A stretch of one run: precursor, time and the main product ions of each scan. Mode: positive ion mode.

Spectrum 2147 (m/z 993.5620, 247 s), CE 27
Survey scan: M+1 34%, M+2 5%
peaks <- data.frame(mz = c(123.1239, 128.0185, 409.9954, 470.2159, 507.2681, 507.3100, 508.2286, 508.2717, 509.2747, 827.0554),
  intensity = c(31, 31, 53, 32, 650, 37, 51, 999, 542, 34))

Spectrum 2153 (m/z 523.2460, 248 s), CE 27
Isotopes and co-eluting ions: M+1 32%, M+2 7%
peaks <- data.frame(mz = c(86.0960, 104.1064, 105.1097, 184.0721, 185.0755, 505.3447, 523.2419),
  intensity = c(22, 145, 35, 999, 231, 61, 450))

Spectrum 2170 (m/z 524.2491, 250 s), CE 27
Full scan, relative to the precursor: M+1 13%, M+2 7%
peaks <- data.frame(mz = c(104.1064, 105.1097, 167.9788, 184.0721, 185.0757, 186.0764, 339.2870, 463.2168, 506.3481, 524.2418),
  intensity = c(166, 49, 49, 999, 386, 243, 287, 124, 76, 768))

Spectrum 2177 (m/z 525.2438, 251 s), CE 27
peaks <- data.frame(mz = c(104.1060, 167.9780, 184.0721, 185.0757, 186.0765, 331.6968, 340.2902, 443.0359, 464.2170, 525.2406),
  intensity = c(71, 42, 335, 197, 156, 32, 201, 32, 103, 999))

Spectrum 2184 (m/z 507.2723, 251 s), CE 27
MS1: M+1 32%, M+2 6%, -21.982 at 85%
peaks <- data.frame(mz = c(359.1806, 507.2684),
  intensity = c(20, 999))

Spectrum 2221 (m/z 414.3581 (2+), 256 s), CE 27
peaks <- data.frame(mz = c(80.9473, 85.0279, 173.5030, 220.9328, 253.2516, 288.9202, 355.2817, 414.3549, 727.9102, 785.2266),
  intensity = c(12, 201, 41, 24, 19, 10, 120, 999, 9, 9))

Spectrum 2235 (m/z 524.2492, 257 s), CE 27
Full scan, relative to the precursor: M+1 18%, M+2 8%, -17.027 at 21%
peaks <- data.frame(mz = c(104.1064, 105.1098, 167.9784, 184.0721, 185.0757, 186.0764, 339.2870, 463.2168, 506.3481, 524.2463),
  intensity = c(156, 47, 39, 999, 366, 267, 299, 105, 61, 145))

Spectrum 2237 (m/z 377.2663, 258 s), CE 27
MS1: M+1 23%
peaks <- data.frame(mz = c(84.9472, 103.1126, 133.0848, 332.2248, 345.1444, 347.0977, 358.8997, 377.2635),
  intensity = c(8, 9, 10, 9, 10, 10, 12, 999))

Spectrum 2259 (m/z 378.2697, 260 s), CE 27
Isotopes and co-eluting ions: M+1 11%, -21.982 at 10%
peaks <- data.frame(mz = c(75.8940, 83.0761, 90.8845, 176.9254, 193.9524, 378.2670),
  intensity = c(31, 34, 32, 35, 32, 999))

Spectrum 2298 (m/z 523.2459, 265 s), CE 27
peaks <- data.frame(mz = c(86.0960, 104.1064, 105.1098, 184.0721, 185.0756, 505.3448, 523.2416),
  intensity = c(22, 171, 38, 999, 229, 67, 111))

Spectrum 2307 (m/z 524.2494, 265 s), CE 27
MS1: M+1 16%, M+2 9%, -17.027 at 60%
peaks <- data.frame(mz = c(104.1064, 105.1097, 167.9787, 184.0721, 185.0755, 186.0764, 339.2869, 463.2164, 506.3488, 524.2432),
  intensity = c(170, 58, 48, 999, 349, 228, 360, 115, 66, 107))

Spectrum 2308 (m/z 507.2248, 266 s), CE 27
peaks <- data.frame(mz = c(359.1805, 387.1796, 461.2151),
  intensity = c(999, 284, 168))

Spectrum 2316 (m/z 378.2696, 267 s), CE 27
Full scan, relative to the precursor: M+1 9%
peaks <- data.frame(mz = c(89.0592, 115.9052, 133.0850, 255.2298, 296.0052, 303.9255, 369.2862, 378.2672),
  intensity = c(94, 39, 42, 134, 37, 46, 38, 999))

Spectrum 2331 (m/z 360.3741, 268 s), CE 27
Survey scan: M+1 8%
peaks <- data.frame(mz = c(106.0858, 342.3620, 360.3719),
  intensity = c(7, 22, 999))

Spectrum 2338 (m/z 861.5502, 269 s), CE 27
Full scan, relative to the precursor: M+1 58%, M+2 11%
peaks <- data.frame(mz = c(184.0722, 377.2629, 507.2682),
  intensity = c(23, 24, 999))

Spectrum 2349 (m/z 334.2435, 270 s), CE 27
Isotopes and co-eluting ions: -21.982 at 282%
peaks <- data.frame(mz = c(114.3822, 119.6989, 124.9271, 137.5356, 158.9980, 173.5028, 184.3286, 189.7093, 199.6835, 334.2411),
  intensity = c(48, 48, 49, 45, 49, 163, 45, 48, 54, 999))

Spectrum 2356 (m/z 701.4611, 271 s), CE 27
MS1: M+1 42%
peaks <- data.frame(mz = c(103.0212, 122.0259, 184.0717, 333.2014, 335.2170, 389.2263, 391.2430, 499.4911, 701.4553),
  intensity = c(23, 25, 28, 47, 55, 32, 90, 26, 999))

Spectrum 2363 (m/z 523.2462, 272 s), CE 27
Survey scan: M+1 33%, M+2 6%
peaks <- data.frame(mz = c(86.0960, 104.1064, 105.1098, 184.0721, 185.0757, 455.2826, 505.3454, 523.2421),
  intensity = c(25, 237, 55, 999, 259, 27, 79, 266))

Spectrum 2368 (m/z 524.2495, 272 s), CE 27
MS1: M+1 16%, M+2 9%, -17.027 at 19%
peaks <- data.frame(mz = c(104.1064, 105.1096, 184.0721, 185.0754, 186.0763, 339.2869, 377.0467, 463.2180, 506.3513, 524.2463),
  intensity = c(103, 36, 999, 150, 92, 224, 21, 87, 63, 154))

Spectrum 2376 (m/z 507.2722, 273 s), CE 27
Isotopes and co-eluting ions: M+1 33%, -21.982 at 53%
peaks <- data.frame(mz = c(359.1805, 507.2683),
  intensity = c(45, 999))

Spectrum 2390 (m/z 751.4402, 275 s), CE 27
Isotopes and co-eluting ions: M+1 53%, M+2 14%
peaks <- data.frame(mz = c(148.8131, 148.8236, 148.8353, 148.8459, 148.8568, 196.0010, 307.0790, 328.8308, 401.7140, 751.4344),
  intensity = c(16, 19, 27, 54, 33, 13, 16, 23, 17, 999))

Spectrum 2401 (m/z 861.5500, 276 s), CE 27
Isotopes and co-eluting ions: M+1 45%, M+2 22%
peaks <- data.frame(mz = c(184.0716, 377.2636, 507.2682),
  intensity = c(31, 35, 999))

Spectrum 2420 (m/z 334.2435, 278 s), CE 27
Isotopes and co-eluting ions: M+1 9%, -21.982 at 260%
peaks <- data.frame(mz = c(83.8758, 83.8955, 85.1005, 89.0591, 103.0750, 122.0132, 203.0325, 317.8883, 334.2409),
  intensity = c(39, 40, 66, 77, 51, 40, 45, 42, 999))

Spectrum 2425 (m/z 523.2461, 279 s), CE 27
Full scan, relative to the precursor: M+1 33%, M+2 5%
peaks <- data.frame(mz = c(86.0958, 104.1064, 105.1096, 184.0721, 185.0757, 505.3446, 523.2420),
  intensity = c(29, 189, 48, 999, 203, 77, 646))

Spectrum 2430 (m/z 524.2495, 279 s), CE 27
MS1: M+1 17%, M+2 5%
peaks <- data.frame(mz = c(104.1062, 184.0720, 185.0755, 186.0762, 339.2874, 463.2177, 506.3506, 524.2420),
  intensity = c(43, 999, 49, 47, 103, 30, 36, 191))

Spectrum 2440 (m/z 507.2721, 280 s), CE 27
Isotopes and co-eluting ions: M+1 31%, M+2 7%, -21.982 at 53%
peaks <- data.frame(mz = c(359.1806, 507.2685),
  intensity = c(36, 999))

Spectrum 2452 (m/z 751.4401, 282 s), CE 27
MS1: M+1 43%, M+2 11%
peaks <- data.frame(mz = c(88.9992, 122.8618, 152.0698, 209.0137, 452.4663, 619.3342, 633.2728, 751.4343),
  intensity = c(23, 22, 22, 28, 28, 32, 26, 999))

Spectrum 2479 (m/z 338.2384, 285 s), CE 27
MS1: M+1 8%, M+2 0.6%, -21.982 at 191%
peaks <- data.frame(mz = c(83.0850, 95.0850, 97.1005, 111.0796, 121.1001, 149.0949, 149.1314, 150.0982, 303.3026, 338.2359),
  intensity = c(12, 12, 14, 9, 8, 12, 8, 13, 8, 999))

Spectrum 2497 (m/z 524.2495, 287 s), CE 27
peaks <- data.frame(mz = c(184.0722, 506.3575),
  intensity = c(999, 20))

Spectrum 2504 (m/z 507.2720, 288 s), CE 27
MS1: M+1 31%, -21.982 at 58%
peaks <- data.frame(mz = c(359.1805, 507.2682),
  intensity = c(34, 999))

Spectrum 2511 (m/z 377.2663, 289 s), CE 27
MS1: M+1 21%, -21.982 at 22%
peaks <- data.frame(mz = c(89.0593, 133.0853, 195.1219, 377.2636),
  intensity = c(184, 120, 121, 999))

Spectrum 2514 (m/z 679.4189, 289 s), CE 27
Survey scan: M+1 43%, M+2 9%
peaks <- data.frame(mz = c(679.2764, 679.3043, 679.4136, 679.5509),
  intensity = c(7, 6, 999, 7))

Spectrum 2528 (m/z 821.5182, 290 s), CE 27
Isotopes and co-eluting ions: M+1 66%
peaks <- data.frame(mz = c(147.1753, 162.7966, 164.9193, 318.0488, 337.2328, 408.4907, 428.7267, 507.2684, 691.2947, 813.8463),
  intensity = c(24, 23, 28, 24, 412, 22, 23, 999, 23, 21))

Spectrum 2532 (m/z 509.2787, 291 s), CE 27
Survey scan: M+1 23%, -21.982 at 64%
peaks <- data.frame(mz = c(86.0963, 111.9930, 122.8706, 150.1260, 187.1687, 218.2660, 408.8554, 408.8878, 422.7760, 509.2752),
  intensity = c(12, 13, 14, 13, 15, 15, 15, 18, 13, 999))

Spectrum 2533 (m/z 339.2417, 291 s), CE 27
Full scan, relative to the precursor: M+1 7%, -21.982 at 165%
peaks <- data.frame(mz = c(95.0850, 109.1001, 118.1565, 121.1004, 164.1075, 175.8364, 220.0318, 252.7145, 330.6743, 339.2385),
  intensity = c(47, 28, 27, 35, 26, 25, 32, 29, 25, 999))

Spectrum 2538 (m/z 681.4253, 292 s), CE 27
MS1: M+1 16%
peaks <- data.frame(mz = c(102.9022, 395.6764, 408.7157, 457.3744, 496.2661, 552.3304, 608.3904, 681.4201),
  intensity = c(5, 8, 6, 5, 5, 6, 10, 999))

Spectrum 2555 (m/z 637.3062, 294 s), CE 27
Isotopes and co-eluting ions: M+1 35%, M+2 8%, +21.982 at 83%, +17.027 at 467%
peaks <- data.frame(mz = c(337.0214, 393.0836, 469.1145, 525.1767, 581.2390, 637.3013),
  intensity = c(63, 108, 66, 448, 999, 176))

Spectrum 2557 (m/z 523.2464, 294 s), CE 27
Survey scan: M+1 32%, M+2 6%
peaks <- data.frame(mz = c(86.0959, 104.1063, 184.0721, 185.0758, 312.9179, 332.2347, 378.3363, 505.1030, 505.3429, 523.2418),
  intensity = c(28, 99, 999, 199, 28, 28, 30, 29, 38, 384))

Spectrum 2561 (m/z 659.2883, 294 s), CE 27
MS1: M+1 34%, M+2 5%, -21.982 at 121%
peaks <- data.frame(mz = c(89.0590, 133.0848, 659.2830),
  intensity = c(7, 9, 999))

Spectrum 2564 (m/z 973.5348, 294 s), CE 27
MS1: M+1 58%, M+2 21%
peaks <- data.frame(mz = c(337.2325, 659.2825),
  intensity = c(999, 176))

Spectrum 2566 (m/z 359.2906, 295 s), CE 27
peaks <- data.frame(mz = c(88.0750, 106.0856, 341.3586),
  intensity = c(269, 420, 999))

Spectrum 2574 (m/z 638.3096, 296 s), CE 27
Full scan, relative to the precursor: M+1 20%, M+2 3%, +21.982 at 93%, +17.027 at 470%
peaks <- data.frame(mz = c(337.0217, 393.0830, 394.0869, 469.1133, 470.1177, 525.1765, 526.1800, 581.2385, 582.2421, 638.3045),
  intensity = c(40, 66, 51, 29, 39, 136, 374, 135, 999, 194))

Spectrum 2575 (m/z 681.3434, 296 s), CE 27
peaks <- data.frame(mz = c(75.7121, 75.7149, 608.3892),
  intensity = c(999, 570, 278))

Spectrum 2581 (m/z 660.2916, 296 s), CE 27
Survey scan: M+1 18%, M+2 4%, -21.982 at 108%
peaks <- data.frame(mz = c(133.0848, 660.2861),
  intensity = c(5, 999))

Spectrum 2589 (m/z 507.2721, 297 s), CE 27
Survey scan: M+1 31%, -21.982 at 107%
peaks <- data.frame(mz = c(359.1805, 507.2681),
  intensity = c(41, 999))

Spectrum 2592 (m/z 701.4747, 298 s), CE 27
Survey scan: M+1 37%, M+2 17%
peaks <- data.frame(mz = c(184.0720, 333.2015, 659.2836, 660.2861),
  intensity = c(24, 26, 81, 999))

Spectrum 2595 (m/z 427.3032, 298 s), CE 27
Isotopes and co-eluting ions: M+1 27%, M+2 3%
peaks <- data.frame(mz = c(324.3238, 427.2999),
  intensity = c(23, 999))

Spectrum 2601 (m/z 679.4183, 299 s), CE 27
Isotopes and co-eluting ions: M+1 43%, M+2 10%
peaks <- data.frame(mz = c(679.2773, 679.3041, 679.4136, 679.5509),
  intensity = c(7, 6, 999, 7))

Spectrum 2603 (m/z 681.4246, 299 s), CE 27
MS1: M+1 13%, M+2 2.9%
peaks <- data.frame(mz = c(184.0717, 552.3273, 608.3882, 649.1068, 681.4200),
  intensity = c(8, 7, 6, 5, 999))

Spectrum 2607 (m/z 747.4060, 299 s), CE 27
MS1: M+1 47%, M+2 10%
peaks <- data.frame(mz = c(75.4892, 679.4135),
  intensity = c(30, 999))

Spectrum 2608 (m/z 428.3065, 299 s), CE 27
peaks <- data.frame(mz = c(85.0280, 144.1011, 267.2665, 369.2974, 428.3039),
  intensity = c(999, 41, 59, 226, 798))

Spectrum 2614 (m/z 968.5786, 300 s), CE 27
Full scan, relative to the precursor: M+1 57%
peaks <- data.frame(mz = c(148.8273, 148.8386, 148.8482, 148.8589, 259.1877, 400.4215, 462.0309, 525.1760, 581.2390, 637.3007),
  intensity = c(113, 153, 98, 116, 162, 90, 86, 128, 743, 999))

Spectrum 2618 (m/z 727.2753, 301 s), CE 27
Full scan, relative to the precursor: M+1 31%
peaks <- data.frame(mz = c(90.9761, 659.2828),
  intensity = c(38, 999))

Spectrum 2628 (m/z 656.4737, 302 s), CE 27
peaks <- data.frame(mz = c(95.0851, 125.0953, 259.1673, 260.1707, 277.2141, 526.1804, 527.1824, 582.2421, 583.2449, 639.3073),
  intensity = c(24, 26, 35, 29, 46, 82, 158, 236, 999, 770))

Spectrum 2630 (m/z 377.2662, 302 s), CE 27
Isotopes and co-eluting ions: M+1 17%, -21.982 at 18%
peaks <- data.frame(mz = c(89.0591, 133.0848, 148.8309, 148.8411, 148.8511, 148.8625, 195.1214, 254.0902, 285.0827, 377.2634),
  intensity = c(71, 76, 79, 140, 88, 62, 72, 51, 50, 999))

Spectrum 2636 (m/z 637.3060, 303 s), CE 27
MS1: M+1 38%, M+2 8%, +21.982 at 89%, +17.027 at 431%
peaks <- data.frame(mz = c(337.0212, 393.0834, 469.1145, 525.1766, 581.2388, 637.3012),
  intensity = c(61, 97, 67, 435, 999, 172))

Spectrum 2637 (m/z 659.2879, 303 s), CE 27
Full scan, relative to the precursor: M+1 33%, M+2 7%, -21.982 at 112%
peaks <- data.frame(mz = c(89.0591, 133.0848, 659.2831),
  intensity = c(9, 9, 999))

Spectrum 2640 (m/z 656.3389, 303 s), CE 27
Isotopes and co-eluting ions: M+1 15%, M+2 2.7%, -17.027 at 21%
peaks <- data.frame(mz = c(95.0850, 125.0952, 259.1677, 260.1707, 277.2141, 526.1806, 527.1827, 582.2425, 583.2449, 639.3074),
  intensity = c(38, 49, 53, 46, 62, 93, 155, 213, 999, 761))

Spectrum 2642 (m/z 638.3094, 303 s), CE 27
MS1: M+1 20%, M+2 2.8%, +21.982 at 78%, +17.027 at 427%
peaks <- data.frame(mz = c(337.0211, 393.0832, 394.0862, 469.1146, 470.1184, 525.1768, 526.1801, 581.2386, 582.2422, 638.3047),
  intensity = c(54, 61, 56, 28, 35, 123, 398, 135, 999, 199))

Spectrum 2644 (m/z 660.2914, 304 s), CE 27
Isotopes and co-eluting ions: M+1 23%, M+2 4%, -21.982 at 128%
peaks <- data.frame(mz = c(89.0590, 117.0705, 149.1888, 168.1168, 179.9000, 286.1051, 337.7066, 406.1373, 406.1977, 660.2861),
  intensity = c(8, 5, 5, 5, 6, 6, 6, 7, 6, 999))

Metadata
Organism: Helicoverpa armigera
Instrument: Thermo Fusion Tribrid Orbitrap
Time: early response (0.5-6 h)
Material: whole larvae
Method: positive mode
Treatment: artificial diet (control)
Medium: artificial diet
Sample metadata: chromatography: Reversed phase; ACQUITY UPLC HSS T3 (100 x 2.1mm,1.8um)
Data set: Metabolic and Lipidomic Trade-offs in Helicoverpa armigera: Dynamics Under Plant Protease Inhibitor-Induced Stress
